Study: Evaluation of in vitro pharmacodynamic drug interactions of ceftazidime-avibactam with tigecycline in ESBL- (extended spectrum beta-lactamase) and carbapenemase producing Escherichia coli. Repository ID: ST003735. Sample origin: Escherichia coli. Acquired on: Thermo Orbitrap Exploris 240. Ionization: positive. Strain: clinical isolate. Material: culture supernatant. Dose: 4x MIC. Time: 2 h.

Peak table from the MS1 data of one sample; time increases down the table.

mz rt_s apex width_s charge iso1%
412.1823 473 7.2e5 5 - -
150.0581 474 7.1e6 9 - -
483.2920 474 6.8e6 9 1 24
428.2136 474 4.4e6 7 1 19
90.0548 474 2.0e6 5 - -
260.1602 474 1.3e6 5 1 13
409.1714 474 7.7e5 6 1 18
461.2601 474 7.0e5 6 - -
440.2136 474 6.8e5 6 1 25
546.3127 475 1.6e6 6 1 32
462.1979 475 1.5e6 7 1 23
719.4174 475 1.4e6 6 1 29
398.1686 475 8.4e5 7 1 19
352.1535 475 6.6e5 10 1 23
116.0731 475 6.6e5 12 - -
213.1596 476 8.9e5 7 - -
245.1494 476 6.3e5 17 - -
143.1177 477 1.2e6 6 - -
227.6547 477 1.1e6 16 - -
129.1020 478 2.3e6 3 - -
90.0548 478 1.9e6 4 - -
598.3300 478 1.4e6 10 1 22
320.1813 478 1.3e6 7 - -
674.3496 478 7.7e5 10 1 38
277.1179 479 4.9e6 5 1 11
357.2130 479 3.3e6 9 1 19
535.2505 479 2.3e6 6 1 32
879.4554 479 1.7e6 10 1 43
378.1693 479 1.1e6 5 - -
157.0970 479 9.0e5 5 - -
434.1918 479 8.5e5 4 - -
332.1812 479 7.0e5 4 - -
206.1020 479 6.1e5 5 - -
344.1812 480 6.0e6 10 1 12
424.2074 480 3.4e6 4 1 19
447.2447 480 9.9e5 4 - -
339.1659 480 6.7e5 6 - -
385.2191 480 6.6e5 7 - -
427.1277 480 6.2e5 5 - -
217.0817 481 5.0e6 4 - -
385.1238 481 4.0e6 5 1 16
341.1339 481 2.0e6 5 1 21
267.1007 481 1.2e6 8 - -
339.1184 481 8.6e5 5 - -
338.0499 482 1.2e6 11 - -
74.0599 482 9.2e5 6 - -
711.0684 482 9.0e5 10 - -
70.0637 482 7.7e5 9 - -
283.0496 482 6.8e5 9 - -
713.0655 483 1.1e6 10 - -
715.0627 483 9.5e5 10 - -
285.0467 483 9.2e5 10 - -
177.0433 483 7.1e5 7 - -
179.0404 483 6.1e5 10 - -
187.1031 483 9.7e5 5 - -
340.0469 483 8.4e5 11 - -
287.0437 483 6.2e5 8 - -
74.0599 484 1.4e6 6 - -
279.1699 486 7.2e5 13 1 21
292.1288 486 6.5e5 9 - -
305.1340 487 6.0e6 5 1 11
277.0849 487 4.9e6 8 1 12
186.1235 487 3.6e6 4 - -
258.1082 487 1.5e6 6 1 20
90.0548 487 1.3e6 8 - -
259.1650 487 7.4e5 12 - -
182.0480 487 7.1e5 6 - -
150.0581 488 4.3e6 7 - -
263.1386 488 2.9e6 11 1 15
146.0810 488 1.8e6 7 - -
229.1181 488 1.0e6 10 1 18
291.1699 488 8.6e5 11 1 23
424.2075 488 6.8e5 6 - -
249.1265 488 6.4e5 11 - -
316.2226 488 6.2e5 11 - -
72.0806 489 5.3e6 6 - -
257.1494 489 4.7e6 12 1 12
241.1545 489 1.4e6 12 1 12
185.0919 489 1.3e6 6 - -
225.1232 489 1.3e6 11 1 15
265.1544 489 1.2e6 10 1 16
211.1439 489 1.1e6 12 - -
291.1335 489 1.1e6 11 1 19
359.2649 489 1.1e6 6 1 23
127.0500 489 8.0e5 8 - -
344.2540 489 7.1e5 9 - -
281.1492 489 6.8e5 10 - -
130.0497 490 3.9e6 8 1 6
267.1084 490 1.7e6 5 - -
199.1075 490 1.2e6 10 1 17
400.2075 490 1.1e6 6 1 30
207.0796 490 8.1e5 6 - -
333.2168 490 7.4e5 12 - -
322.1392 490 7.0e5 5 - -
434.1917 490 6.5e5 5 - -
356.2176 490 6.5e5 8 - -
537.2217 490 6.2e5 5 - -
305.1128 490 6.1e5 6 - -
72.0806 491 6.3e6 5 - -
174.0871 491 4.1e6 7 1 6
